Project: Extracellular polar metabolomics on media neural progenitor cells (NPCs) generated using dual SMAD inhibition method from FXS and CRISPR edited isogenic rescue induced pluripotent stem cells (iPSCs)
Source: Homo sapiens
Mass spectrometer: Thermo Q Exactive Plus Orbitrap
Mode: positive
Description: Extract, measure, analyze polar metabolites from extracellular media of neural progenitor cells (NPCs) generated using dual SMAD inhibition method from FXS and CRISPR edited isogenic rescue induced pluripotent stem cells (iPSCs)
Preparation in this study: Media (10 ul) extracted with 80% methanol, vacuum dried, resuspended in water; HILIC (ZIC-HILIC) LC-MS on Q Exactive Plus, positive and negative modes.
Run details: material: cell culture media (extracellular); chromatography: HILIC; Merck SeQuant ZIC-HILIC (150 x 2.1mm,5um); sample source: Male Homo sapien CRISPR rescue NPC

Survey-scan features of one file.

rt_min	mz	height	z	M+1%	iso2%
0.12	173.071	5.2e4	-	-	-
0.15	193.108	5.7e4	-	-	-
0.15	222.148	3.8e4	-	-	-
0.22	193.154	4.5e4	-	-	-
0.22	172.112	4.0e4	-	-	-
0.24	124.052	5.7e4	-	-	-
0.24	89.060	4.9e4	-	-	-
0.27	113.090	5.7e4	-	-	-
0.27	178.035	3.4e4	-	-	-
0.29	164.056	4.5e4	-	-	-
0.29	97.040	4.5e4	-	-	-
0.29	104.037	4.4e4	-	-	-
0.29	226.118	3.7e4	-	-	-
0.31	91.055	2.3e5	-	-	-
0.31	438.378	5.3e4	-	-	-
0.31	629.314	4.6e4	-	-	-
0.31	132.056	4.6e4	-	-	-
0.31	209.013	4.2e4	-	-	-
0.34	130.097	6.1e4	-	-	-
0.34	321.131	4.5e4	-	-	-
0.36	270.108	5.1e4	-	-	-
0.39	100.040	4.1e4	-	-	-
0.41	91.054	2.2e5	-	-	-
0.41	208.022	1.1e5	-	-	-
0.43	284.196	4.7e4	-	-	-
0.43	339.311	4.0e4	-	-	-
0.43	163.123	3.8e4	-	-	-
0.46	156.102	3.9e4	-	-	-
0.48	184.097	4.0e4	-	-	-
0.51	193.154	5.6e4	-	-	-
0.53	150.066	5.1e4	-	-	-
0.53	318.077	5.0e4	-	-	-
0.55	281.116	7.1e4	-	-	-
0.55	85.040	5.5e4	-	-	-
0.55	629.314	5.1e4	-	-	-
0.55	234.038	4.7e4	-	-	-
0.55	133.079	4.7e4	-	-	-
0.55	201.159	4.4e4	-	-	-
0.58	136.067	8.3e4	-	-	-
0.58	283.175	7.3e4	-	-	-
0.58	146.137	5.0e4	-	-	-
0.58	339.373	4.4e4	-	-	-
0.58	153.077	4.4e4	-	-	-
0.60	137.071	2.4e5	-	-	-
0.60	193.002	6.0e4	-	-	-
0.60	87.044	5.6e4	-	-	-
0.60	239.211	5.2e4	-	-	-
0.60	142.105	5.1e4	-	-	-
0.60	89.060	4.9e4	-	-	-
0.60	184.181	4.7e4	-	-	-
0.60	235.107	4.7e4	-	-	-
0.60	129.139	4.5e4	-	-	-
0.60	184.073	4.2e4	-	-	-
0.63	233.078	5.5e4	-	-	-
0.63	147.076	4.4e4	-	-	-
0.63	163.050	4.4e4	-	-	-
0.65	168.066	1.3e5	-	-	-
0.65	409.183	9.2e4	-	-	-
0.65	251.248	5.8e4	-	-	-
0.65	300.201	5.7e4	-	-	-
0.65	100.051	5.4e4	-	-	-
0.65	119.118	4.6e4	-	-	-
0.65	118.092	4.6e4	-	-	-
0.65	236.164	4.4e4	-	-	-
0.67	150.077	4.6e5	-	-	-
0.67	257.959	9.1e4	-	-	-
0.67	136.057	8.0e4	-	-	-
0.67	113.060	6.3e4	-	-	-
0.67	173.071	4.7e4	-	-	-
0.67	428.275	4.7e4	-	-	-
0.67	243.980	4.6e4	-	-	-
0.70	132.056	6.4e4	-	-	-
0.70	97.029	5.1e4	-	-	-
0.70	230.102	4.9e4	-	-	-
0.70	204.065	4.6e4	-	-	-
0.70	245.149	4.5e4	-	-	-
0.72	174.102	5.9e4	-	-	-
0.72	136.057	5.6e4	-	-	-
0.72	205.108	5.2e4	-	-	-
0.72	218.092	4.2e4	-	-	-
0.75	130.154	9.1e4	-	-	-
0.75	117.066	4.7e4	-	-	-
0.77	339.311	4.9e4	-	-	-
0.79	130.164	1.1e5	-	-	-
0.79	131.156	6.7e4	-	-	-
0.79	209.013	5.0e4	-	-	-
0.79	174.112	4.9e4	-	-	-
0.79	228.123	4.3e4	-	-	-
0.82	186.076	5.2e4	-	-	-
0.82	104.037	4.7e4	-	-	-
0.84	129.055	4.7e4	-	-	-
0.87	178.129	6.9e4	-	-	-
0.87	174.077	5.3e4	-	-	-
0.87	207.113	4.9e4	-	-	-
0.87	180.065	4.3e4	-	-	-
0.89	130.154	9.3e4	-	-	-
0.89	409.271	4.6e4	-	-	-
0.89	198.112	4.1e4	-	-	-
0.91	192.174	1.3e5	-	-	-
0.91	87.044	5.6e4	-	-	-
0.91	196.133	5.0e4	-	-	-
0.94	157.170	1.0e5	-	-	-
0.94	130.155	7.3e4	-	-	-
0.96	91.055	2.9e5	-	-	-
0.96	203.121	9.3e4	-	-	-
0.96	136.067	7.6e4	-	-	-
0.96	182.165	4.7e4	-	-	-
0.96	252.144	4.5e4	-	-	-
0.96	214.099	4.1e4	-	-	-
0.99	178.132	9.7e4	-	-	-
0.99	147.080	3.6e4	-	-	-
1.01	118.083	1.2e5	-	-	-
1.01	208.022	9.7e4	-	-	-
1.04	136.056	7.9e4	-	-	-
1.04	122.077	5.2e4	-	-	-
1.04	393.297	4.2e4	-	-	-
1.06	300.201	6.8e4	-	-	-
1.06	164.056	5.3e4	-	-	-
1.06	236.103	4.5e4	-	-	-
1.06	164.070	4.4e4	-	-	-
1.08	176.070	4.9e4	-	-	-
1.08	130.097	4.4e4	-	-	-
1.16	91.055	3.3e5	-	-	-
1.16	277.104	7.4e4	-	-	-
1.16	365.157	6.8e4	-	-	-
1.16	207.113	6.7e4	-	-	-
1.16	203.139	6.6e4	-	-	-
1.16	281.116	5.8e4	-	-	-
1.16	206.129	5.5e4	-	-	-
1.16	186.076	5.5e4	-	-	-
1.16	122.085	4.6e4	-	-	-
1.18	337.296	7.5e4	-	-	-
1.18	193.002	6.4e4	-	-	-
1.18	172.112	5.5e4	-	-	-
1.18	190.086	3.7e4	-	-	-
1.20	137.071	2.6e5	-	-	-
1.20	208.022	1.2e5	-	-	-
1.20	136.067	8.5e4	-	-	-
1.20	453.209	7.5e4	-	-	-
1.20	257.149	7.4e4	-	-	-
1.20	339.373	4.7e4	-	-	-
1.20	270.109	4.5e4	-	-	-
1.20	168.149	4.4e4	-	-	-
1.23	101.071	2.1e5	-	-	-
1.23	344.227	7.4e4	-	-	-
1.23	178.108	6.0e4	-	-	-
1.25	123.067	6.4e4	-	-	-
1.25	223.165	5.2e4	-	-	-
1.25	174.076	4.7e4	-	-	-
1.28	112.112	4.9e4	-	-	-
1.28	224.139	4.3e4	-	-	-
1.30	150.055	6.1e4	-	-	-
1.30	113.090	4.9e4	-	-	-
1.32	168.066	1.2e5	-	-	-
1.32	118.083	1.1e5	-	-	-
1.32	122.060	7.8e4	-	-	-
1.32	213.232	6.2e4	-	-	-
1.32	182.165	5.6e4	-	-	-
1.32	150.091	5.5e4	-	-	-
1.32	184.144	4.6e4	-	-	-
1.35	153.077	6.2e4	-	-	-
1.35	214.099	4.3e4	-	-	-
1.37	119.118	4.6e4	-	-	-
1.37	215.157	4.2e4	-	-	-
1.40	75.056	6.6e4	-	-	-
1.40	230.102	6.5e4	-	-	-
1.40	381.079	5.0e4	-	-	-
1.40	234.185	4.7e4	-	-	-
1.42	118.082	1.1e5	-	-	-
1.42	259.190	5.3e4	-	-	-
1.42	278.903	3.9e4	-	-	-
1.44	432.280	5.8e4	-	-	-
1.44	200.139	4.7e4	-	-	-
1.44	186.221	4.1e4	-	-	-
1.47	91.055	3.5e5	-	-	-
1.47	137.071	2.4e5	-	-	-
1.47	130.097	5.7e4	-	-	-
1.47	245.149	4.7e4	-	-	-
1.47	144.138	3.7e4	-	-	-
1.49	140.082	2.5e5	-	-	-
1.49	178.133	1.2e5	-	-	-
1.49	210.196	8.4e4	-	-	-
1.49	192.088	7.8e4	-	-	-
1.49	170.092	6.7e4	-	-	-
1.49	174.112	6.2e4	-	-	-
1.49	147.091	6.1e4	-	-	-
1.49	174.102	5.9e4	-	-	-
1.49	174.077	5.1e4	-	-	-
1.49	204.113	4.7e4	-	-	-
1.49	193.083	4.4e4	-	-	-
1.52	206.154	3.6e5	1	16	-
1.52	198.149	1.1e5	-	-	-
1.52	179.092	8.4e4	-	-	-
1.52	136.076	7.5e4	-	-	-
1.52	187.144	6.8e4	-	-	-
1.52	222.148	6.6e4	-	-	-
1.52	129.139	6.3e4	-	-	-
1.52	240.113	6.0e4	-	-	-
1.52	165.077	5.8e4	-	-	-
1.52	149.107	5.8e4	-	-	-
1.52	150.066	5.7e4	-	-	-
1.52	406.167	5.6e4	-	-	-
1.54	97.040	5.7e4	-	-	-
1.54	206.129	5.7e4	-	-	-
1.54	150.055	4.8e4	-	-	-
1.54	163.108	4.6e4	-	-	-
1.54	168.149	4.4e4	-	-	-
1.56	178.116	8.2e4	-	-	-
1.56	310.114	7.0e4	-	-	-
1.56	115.070	6.3e4	-	-	-
1.56	193.108	6.2e4	-	-	-
1.56	191.092	6.1e4	-	-	-
1.56	193.154	5.4e4	-	-	-
1.56	136.057	5.0e4	-	-	-
1.56	177.138	4.7e4	-	-	-
1.56	245.113	4.1e4	-	-	-
1.61	97.992	7.4e4	-	-	-
1.61	184.097	5.4e4	-	-	-
1.64	476.306	5.8e4	-	-	-
1.64	128.107	5.3e4	-	-	-
1.64	117.066	4.8e4	-	-	-
1.64	193.002	4.5e4	-	-	-
1.66	339.311	1.5e5	-	-	-
1.66	136.067	7.7e4	-	-	-
1.66	208.133	5.2e4	-	-	-
1.68	91.055	3.4e5	-	-	-
1.68	199.217	1.5e5	-	-	-
1.68	118.082	1.1e5	-	-	-
1.68	129.055	6.5e4	-	-	-
1.68	139.988	5.2e4	-	-	-
1.68	164.067	5.2e4	-	-	-
1.68	175.108	5.1e4	-	-	-
1.68	163.050	5.1e4	-	-	-
1.68	227.139	4.8e4	-	-	-
1.68	169.108	4.0e4	-	-	-
1.68	145.985	3.9e4	-	-	-
1.71	150.077	3.7e5	-	-	-
1.71	233.092	5.3e4	-	-	-
1.71	179.119	4.7e4	-	-	-
1.73	225.131	1.1e5	-	-	-
1.73	196.133	5.6e4	-	-	-
1.73	223.165	4.9e4	-	-	-
1.76	150.128	7.6e4	-	-	-
1.76	339.373	6.0e4	-	-	-
1.76	141.138	5.7e4	-	-	-
1.76	85.040	5.5e4	-	-	-
1.78	130.123	4.0e5	-	-	-
1.78	136.087	2.5e5	-	-	-
1.78	112.039	2.1e5	-	-	-
1.78	211.180	1.7e5	-	-	-
1.78	204.138	1.6e5	-	-	-
1.78	168.066	1.4e5	-	-	-
1.78	182.190	8.3e4	-	-	-
1.78	142.105	7.2e4	-	-	-
1.78	497.235	6.9e4	-	-	-
1.78	157.061	4.5e4	-	-	-
1.80	118.082	1.0e5	-	-	-
1.80	122.077	5.5e4	-	-	-
1.80	207.087	4.3e4	-	-	-
1.83	350.206	1.4e5	-	-	-
1.83	290.189	1.3e5	-	-	-
1.83	434.779	1.1e5	-	-	-
1.83	468.389	5.8e4	-	-	-
1.83	100.051	4.4e4	-	-	-
1.85	628.194	2.1e5	1	48	45
1.85	702.213	1.8e5	-	-	-
1.85	703.213	1.5e5	1	52	-
1.85	776.231	1.2e5	-	-	-
1.88	371.101	2.3e5	-	-	-
1.88	554.175	1.6e5	1	45	-
1.88	223.064	1.4e5	-	-	-
1.88	777.231	1.3e5	-	-	-
1.88	420.332	1.1e5	-	-	-
1.88	729.418	9.5e4	-	-	-
1.88	297.082	8.1e4	-	-	-
1.90	752.516	4.2e5	1	40	-
1.90	796.542	2.5e5	1	53	-
1.90	300.198	2.0e5	-	-	-
1.90	597.339	1.4e5	-	-	-
1.90	840.569	1.4e5	-	-	-
1.90	641.366	1.1e5	-	-	-
1.90	685.393	1.1e5	-	-	-
1.90	473.327	9.3e4	-	-	-
1.92	293.191	4.0e5	2	42	-
1.92	570.386	2.1e5	-	-	-
1.92	737.480	2.0e5	-	-	-
1.92	421.317	1.9e5	-	-	-
1.92	721.469	1.4e5	-	-	-
1.92	272.222	1.3e5	-	-	-
1.92	356.279	9.9e4	-	-	-
1.92	726.638	8.9e4	-	-	-
1.92	293.222	8.7e4	-	-	-
1.95	400.305	2.7e5	-	-	-
1.95	737.394	1.9e5	-	-	-
1.95	741.398	1.5e5	-	-	-
1.95	748.484	1.4e5	-	-	-
1.95	753.487	1.3e5	-	-	-
1.95	768.503	1.0e5	-	-	-
1.95	304.175	1.0e5	-	-	-
1.97	267.122	2.6e5	-	-	-
1.97	121.065	2.5e5	-	-	-
1.97	113.060	2.2e5	-	-	-
1.97	119.086	1.8e5	-	-	-
1.97	753.403	1.8e5	-	-	-
1.97	704.460	1.3e5	-	-	-
1.97	741.147	1.3e5	3	95	-
1.97	732.475	1.2e5	-	-	-
1.97	740.483	1.2e5	2	75	-
1.97	748.399	1.1e5	-	-	-
1.97	746.484	1.1e5	-	-	-
1.97	678.428	1.0e5	-	-	-
1.97	715.466	1.0e5	-	-	-
1.97	306.217	9.8e4	-	-	-
1.97	744.302	9.1e4	-	-	-
1.97	760.578	6.3e4	-	-	-
2.00	118.065	1.8e5	-	-	-
2.00	708.377	1.4e5	-	-	-
2.00	171.138	1.3e5	-	-	-
2.00	760.490	1.2e5	-	-	-
2.00	706.960	1.1e5	-	-	-
2.00	713.465	9.4e4	-	-	-
2.00	790.511	8.6e4	-	-	-
2.00	195.138	8.0e4	-	-	-
2.00	119.049	7.4e4	-	-	-
2.00	369.169	7.2e4	-	-	-
2.00	745.484	6.9e4	-	-	-
2.02	765.497	1.5e5	-	-	-
2.02	720.383	1.5e5	-	-	-
2.02	381.286	1.5e5	-	-	-
2.02	729.386	1.4e5	-	-	-
2.02	729.474	1.2e5	-	-	-
2.02	709.378	1.2e5	-	-	-
2.02	726.473	1.2e5	1	74	-
2.02	717.468	1.1e5	-	-	-
2.02	718.470	1.1e5	2	75	-
2.02	733.727	1.0e5	-	-	-
2.02	634.400	9.4e4	-	-	-
2.02	758.491	8.4e4	-	-	-
2.02	777.503	8.4e4	-	-	-
2.02	590.375	8.3e4	-	-	-
2.02	704.543	7.5e4	-	-	-
2.05	714.465	1.5e5	-	-	-
2.05	316.212	1.3e5	-	-	-
2.05	731.475	1.2e5	-	-	-
2.05	752.486	1.1e5	-	-	-
2.05	721.557	1.0e5	-	-	-
2.05	467.322	1.0e5	-	-	-
2.05	111.081	1.0e5	-	-	-
2.05	743.481	9.0e4	-	-	-
2.05	722.969	9.0e4	2	71	-
2.05	781.506	8.2e4	-	-	-
2.07	736.478	1.6e5	-	-	-
2.07	725.386	1.6e5	-	-	-
2.07	752.403	1.4e5	-	-	-
2.07	332.279	1.3e5	-	-	-
2.07	716.467	1.3e5	-	-	-
2.07	732.725	1.2e5	-	-	-
2.07	711.464	1.2e5	-	-	-
2.07	750.987	1.2e5	1	72	-
2.07	702.459	1.2e5	-	-	-
2.07	95.086	9.6e4	-	-	-
2.07	731.555	7.8e4	-	-	-
2.09	228.196	2.7e5	-	-	-
2.09	736.390	1.4e5	-	-	-
2.09	255.159	9.5e4	-	-	-
2.09	211.133	8.7e4	-	-	-
2.09	737.567	8.5e4	-	-	-
2.09	121.101	8.5e4	-	-	-
2.09	167.107	6.3e4	-	-	-
2.12	225.196	2.0e5	-	-	-
2.12	240.180	2.0e5	-	-	-
2.12	599.379	1.2e5	-	-	-
2.12	724.470	1.0e5	-	-	-
2.12	467.301	1.0e5	-	-	-
2.12	109.101	1.0e5	-	-	-
2.12	762.499	9.4e4	-	-	-
2.12	223.154	6.5e4	-	-	-
2.12	137.096	6.2e4	-	-	-
2.14	465.285	2.0e5	2	44	-
2.14	423.274	1.5e5	-	-	-
2.14	487.298	1.3e5	-	-	-
2.14	445.288	1.3e5	-	-	-
2.14	725.471	1.1e5	-	-	-
2.14	784.488	9.4e4	-	-	-
2.14	169.086	8.3e4	-	-	-
2.14	697.440	7.8e4	-	-	-
2.14	509.311	7.0e4	-	-	-
2.17	399.246	2.9e5	2	36	-
2.17	421.259	2.8e5	2	49	-
2.17	123.081	2.7e5	-	-	-
2.17	443.272	2.3e5	2	51	-
2.17	780.458	2.1e5	-	-	-
2.17	401.261	1.5e5	-	-	-
2.17	97.065	1.5e5	-	-	-
2.17	824.483	1.2e5	-	-	-
2.17	533.340	9.2e4	-	-	-
2.17	760.406	6.7e4	-	-	-
2.19	736.431	3.2e5	1	37	-
2.19	200.164	1.7e5	-	-	-
2.19	740.462	1.6e5	-	-	-
